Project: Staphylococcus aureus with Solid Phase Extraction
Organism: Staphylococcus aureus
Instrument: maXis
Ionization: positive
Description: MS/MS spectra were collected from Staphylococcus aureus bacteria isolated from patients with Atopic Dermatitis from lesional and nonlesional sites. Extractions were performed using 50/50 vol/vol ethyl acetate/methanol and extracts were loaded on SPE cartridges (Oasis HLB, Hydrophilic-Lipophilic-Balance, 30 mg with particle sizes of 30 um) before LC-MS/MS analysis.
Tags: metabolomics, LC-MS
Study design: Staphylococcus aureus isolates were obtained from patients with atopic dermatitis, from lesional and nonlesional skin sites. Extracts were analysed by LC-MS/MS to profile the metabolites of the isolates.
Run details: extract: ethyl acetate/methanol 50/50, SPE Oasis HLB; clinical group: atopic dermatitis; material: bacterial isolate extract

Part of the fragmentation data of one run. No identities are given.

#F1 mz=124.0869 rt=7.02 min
124.0847 100

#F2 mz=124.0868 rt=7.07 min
124.0880 100
81.9368 11

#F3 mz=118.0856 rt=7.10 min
118.0860 100
101.3486 4

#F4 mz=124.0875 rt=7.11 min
124.0877 100
97.0676 14
82.0267 12

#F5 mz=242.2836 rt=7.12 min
127.1457 100

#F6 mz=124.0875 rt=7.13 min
124.0881 100
100.8718 4

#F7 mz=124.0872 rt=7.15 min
124.0857 100
99.1149 5

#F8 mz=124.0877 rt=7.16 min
124.2257 2
124.0866 100
124.0321 15
123.1027 8

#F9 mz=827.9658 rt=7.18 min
825.9788 100
825.7879 21
825.4606 14
824.5054 16
793.3373 12
693.9564 24
583.9453 13
561.9426 16
543.9541 12
477.2344 20
415.9684 14
357.9062 15
261.9044 17
199.0421 17

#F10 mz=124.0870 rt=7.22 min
124.0884 100
107.1396 13

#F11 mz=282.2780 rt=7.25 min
280.2731 44
266.2597 66
265.2581 97
265.2134 48
243.2440 48
202.1933 19
199.2061 52
163.1508 100
142.1210 40
140.1156 33
128.1100 56
115.0772 72

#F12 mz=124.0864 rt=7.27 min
124.0869 100
123.9648 11

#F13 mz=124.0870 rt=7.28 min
124.0884 100
113.9648 6

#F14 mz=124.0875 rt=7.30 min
124.0872 100
96.0484 2

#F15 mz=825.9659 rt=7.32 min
825.9615 100
823.1273 16
769.4970 18
713.1099 24
693.9449 21
581.9459 26
536.8329 20
471.9053 15
469.9136 14
430.1521 16
358.9047 21
358.8719 12
247.8875 16
198.9687 21

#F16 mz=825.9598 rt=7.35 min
825.9718 100
693.9537 27
581.9205 15
561.9079 15
449.9144 14
350.9702 16
335.9024 16
272.9377 19
267.0133 17
254.9217 14
245.8821 16
243.9457 19
242.9809 16
176.0380 23

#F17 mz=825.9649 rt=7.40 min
825.9751 100
510.9107 6
490.9140 8
469.9126 7
468.7941 7
396.9565 6
350.8176 7
335.9054 6
317.8935 6
287.3151 7
272.9444 6
266.8790 7
251.0565 6
245.8861 6

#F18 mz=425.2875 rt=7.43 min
425.2916 100
385.3399 14
367.1684 10
365.0061 7
314.7712 10
266.8141 7
239.2400 19

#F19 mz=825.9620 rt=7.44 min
825.9620 100
823.5376 30
693.9531 18
656.0378 16
598.6410 23
587.5338 16
587.4443 24
487.1494 15
452.6932 40
451.9227 28
449.9423 22
335.9083 22
326.1317 16
227.0943 21

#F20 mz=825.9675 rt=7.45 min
825.9626 100
745.2675 10
694.7945 9
693.9507 13
652.9986 14
561.9167 10
488.9101 10
449.9265 12
345.8942 19
337.2123 12
263.9012 26
247.8924 16
232.9219 13
198.9795 11

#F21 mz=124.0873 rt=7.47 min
124.0861 100
115.9641 17

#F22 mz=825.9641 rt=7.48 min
823.0267 94
822.0090 70
693.9318 94
471.9240 76
469.9060 86
421.8482 79
375.0564 86
337.9037 92
321.9330 79
303.1569 57
284.9248 83
266.8832 90
264.8840 100
249.9230 56

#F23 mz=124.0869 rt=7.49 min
124.0868 100
120.9768 6

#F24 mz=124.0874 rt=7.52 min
124.0869 100
115.9608 4

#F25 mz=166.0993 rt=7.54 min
166.0986 100
124.0876 14

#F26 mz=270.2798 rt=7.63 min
270.2769 100
182.0917 12

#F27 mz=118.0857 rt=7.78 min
118.0855 100

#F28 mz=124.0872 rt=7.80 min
124.0866 100
115.9648 4

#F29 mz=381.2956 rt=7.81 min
381.2988 100
381.2489 3

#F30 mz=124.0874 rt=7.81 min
124.0891 100
83.0431 7

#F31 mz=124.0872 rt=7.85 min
124.0864 100
124.0334 10
123.9665 6
123.0843 8

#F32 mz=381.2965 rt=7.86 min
338.3301 100
322.1886 92
301.2143 51
297.8117 25
225.0732 96
195.1294 75

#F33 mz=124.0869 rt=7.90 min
124.0871 100
117.8771 4

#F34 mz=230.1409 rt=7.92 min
230.1394 100
167.0890 14
149.1367 14

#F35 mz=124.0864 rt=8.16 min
124.0865 100
115.9594 6

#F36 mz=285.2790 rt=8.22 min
285.2820 100
174.0801 6
135.1162 20

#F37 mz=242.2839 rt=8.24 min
224.0698 100
202.0457 69
184.8893 24

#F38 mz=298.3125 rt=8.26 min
298.3132 100
258.2540 7
155.1326 11
139.1503 6

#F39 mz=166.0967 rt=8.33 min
166.0963 100
124.0830 34

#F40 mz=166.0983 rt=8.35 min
166.0957 100
124.0906 11

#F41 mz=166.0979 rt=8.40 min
166.1001 100
125.0888 19

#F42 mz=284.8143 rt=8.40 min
283.2437 53
282.1725 73
280.8806 35
279.9056 100
266.2965 67
246.8508 56
243.2209 23

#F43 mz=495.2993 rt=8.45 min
495.3008 100
493.2812 6
493.2309 5
357.7765 3
340.3536 4
320.8672 1
312.8151 4
312.3301 3
301.2083 3
300.8243 2
270.8865 1
231.1755 3
184.8853 3
169.0436 4

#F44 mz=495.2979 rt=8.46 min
495.3010 100
493.5316 4
493.2264 8
459.4176 4
413.2522 4
410.7486 6
404.9384 5
354.2625 3
325.1413 4
302.8269 6
284.1344 6
240.0970 7
184.8933 8
129.0194 5

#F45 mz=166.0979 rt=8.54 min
166.0973 100
124.0844 10

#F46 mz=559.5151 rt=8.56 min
559.5192 100
557.4462 10
461.0195 5
403.7292 4
352.7991 4
342.7734 5
335.1562 3
332.1991 4
243.1574 4
226.0882 4
220.8631 4
198.8584 5
117.0918 6
107.9633 9

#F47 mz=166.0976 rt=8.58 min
166.0998 100
149.0673 20
125.0940 26
124.0848 45
98.9181 18

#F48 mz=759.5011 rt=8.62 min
759.5094 100
757.5009 17
606.4995 10
600.8817 10
567.5205 8
566.5303 8
565.5333 31
535.3024 9
521.1117 9
433.0810 8
375.1298 8
292.2069 12
195.0042 78
175.1310 15

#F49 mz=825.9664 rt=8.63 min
822.0397 74
694.9506 82
667.5669 69
521.7316 63
490.8681 63
430.9839 61
420.1212 76
357.9086 68
311.2947 77
295.1639 84
265.8869 95
261.9197 77
245.8909 82
244.1182 100

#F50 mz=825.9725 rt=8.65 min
825.9706 100
680.8501 16
669.9120 11
661.4811 12
583.9390 12
543.9611 21
469.9315 21
407.3380 13
376.1820 16
339.8941 14
337.8986 14
333.8475 12
265.8829 14
101.1012 24

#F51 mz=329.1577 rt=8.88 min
329.1566 100
327.2487 6
284.8141 6
271.1872 6
210.9746 3
160.9070 18

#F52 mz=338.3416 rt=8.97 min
322.3315 100
321.3084 64
184.0185 83

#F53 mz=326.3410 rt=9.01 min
326.3416 100
324.1173 12
269.2133 12
243.1163 5
214.9054 12
196.9363 18
152.1161 16

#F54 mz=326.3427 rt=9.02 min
326.3429 100
324.1558 10
270.2602 10
238.2437 6
231.1344 8
221.1932 11
158.9752 12

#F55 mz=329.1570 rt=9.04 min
329.1569 100
327.3449 27
327.1540 19
286.0746 19
281.8911 9
270.2818 59
263.9939 17
239.2358 13
191.0113 18

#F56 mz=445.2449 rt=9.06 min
445.2462 100
443.2708 11
443.0738 8
381.9114 6
350.0409 16
327.9465 10
261.0703 17
217.0963 12
141.1650 17

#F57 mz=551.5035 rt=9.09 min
551.5040 100
548.4024 4
497.2871 5
454.9430 4
325.0377 5
314.3297 6
285.2813 5
217.0493 6
187.1679 5
175.1302 6
155.0609 8
151.1439 8
137.1237 7
97.0994 8

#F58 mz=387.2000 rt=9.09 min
387.1993 100
385.2700 16
341.1862 15
287.0966 9
262.0621 25
197.0779 23
184.8859 28

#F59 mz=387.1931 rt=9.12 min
385.3509 29
385.2566 100
385.2261 29
385.1846 20
341.1888 27
328.3196 18
323.0547 22
283.1320 15
239.0967 31
184.8735 30
162.9039 30
107.9689 36

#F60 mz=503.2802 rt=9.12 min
503.2866 100
501.2603 19
487.2786 16
457.2900 19
416.1870 8
392.2435 18
353.0760 16
341.1755 17
301.1747 23
251.0654 23
216.7457 8

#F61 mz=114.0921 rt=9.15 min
114.0927 100

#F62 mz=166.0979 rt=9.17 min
166.0978 100
124.0900 17

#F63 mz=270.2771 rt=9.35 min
270.2766 100
175.0885 3

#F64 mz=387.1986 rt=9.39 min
387.1967 100
385.2487 12
385.2029 14
348.1934 9
341.1922 7
340.8045 8
292.1484 4
241.1654 7
227.1828 11
199.0733 4
100.1134 11

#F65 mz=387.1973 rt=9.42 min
387.2002 100
385.2830 22
372.2444 10
353.1513 14
351.8242 11
341.1862 15
339.3456 11
330.2175 9
327.1191 9
302.1035 10

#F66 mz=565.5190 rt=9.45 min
565.5195 100
563.3691 9
460.7476 8
423.2134 9
401.2203 11
399.1785 12
395.2356 10
331.2097 9
309.3421 11
282.2770 21
251.2359 17
190.9141 14
111.1184 24
107.0857 12

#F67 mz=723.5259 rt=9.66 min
720.6111 5
685.4335 5
666.4604 3
664.4609 4
663.4570 12
553.4997 4
552.5120 44
551.5073 100
551.3412 4
495.2783 4
299.2579 5
203.1301 3
176.1429 3
97.1048 4

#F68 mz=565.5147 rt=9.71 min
563.3642 51
562.3292 61
523.1877 69
470.3356 46
370.9768 37
363.3072 69
327.3478 41
310.3057 100
307.0568 42
299.3032 38
282.2841 48
281.2779 69
229.0611 32
208.2077 42

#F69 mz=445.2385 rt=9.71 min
445.2341 100
410.2653 5
354.8312 13
269.1397 15
169.0867 16

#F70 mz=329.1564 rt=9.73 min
329.1526 100
327.2088 5
327.1748 16
304.9154 20
283.1531 17
271.2867 13
270.2791 9
270.2520 15
263.8916 17
256.8704 8
253.9207 22
241.0803 21
203.8674 16
99.1139 17

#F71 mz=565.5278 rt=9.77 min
563.3714 32
563.2621 19
549.5111 23
343.2104 20
327.3442 35
311.3058 29
310.3173 100
309.3330 50
299.3003 42
282.2746 49
281.3018 22
239.1351 28
194.1952 22
109.1029 42

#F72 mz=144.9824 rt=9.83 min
144.9798 58
135.9740 4
131.9625 8
123.9639 5
122.9685 5
121.9654 100
121.9350 5
103.9554 10

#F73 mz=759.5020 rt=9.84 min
759.5095 69
678.4363 8
637.2439 5
601.4873 5
588.5065 6
587.5261 8
566.5214 13
565.5450 7
452.8737 8
437.2199 7
401.1986 6
197.0855 5
196.0072 10
195.0007 100

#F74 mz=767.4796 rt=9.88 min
757.0064 10
743.0084 11
659.4462 11
593.5387 9
475.2805 15
475.2431 15
451.2217 14
327.2850 9
299.2642 10
216.9842 11
216.9180 8
199.9799 15
198.9740 100
176.9935 9

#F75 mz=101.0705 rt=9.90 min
101.0701 100
98.6099 2

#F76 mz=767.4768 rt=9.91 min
767.4761 100
634.8790 5
593.5450 5
566.9083 7
566.8801 6
525.2605 5
430.9238 6
423.1777 6
300.1492 4
226.9526 17
216.9848 8
200.9832 4
198.9747 34
176.9965 5

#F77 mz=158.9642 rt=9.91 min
90.9772 100

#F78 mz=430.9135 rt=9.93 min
370.0480 4
362.9339 12
324.9634 6
309.0823 7
294.9424 7
270.0739 4
268.0514 13
245.0452 6
227.9579 5
227.0829 4
226.9512 100
158.9650 15
90.9708 8
90.9304 5

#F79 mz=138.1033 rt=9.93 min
138.1019 100
98.0949 6
97.0582 15

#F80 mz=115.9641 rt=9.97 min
115.9646 100
92.9434 8
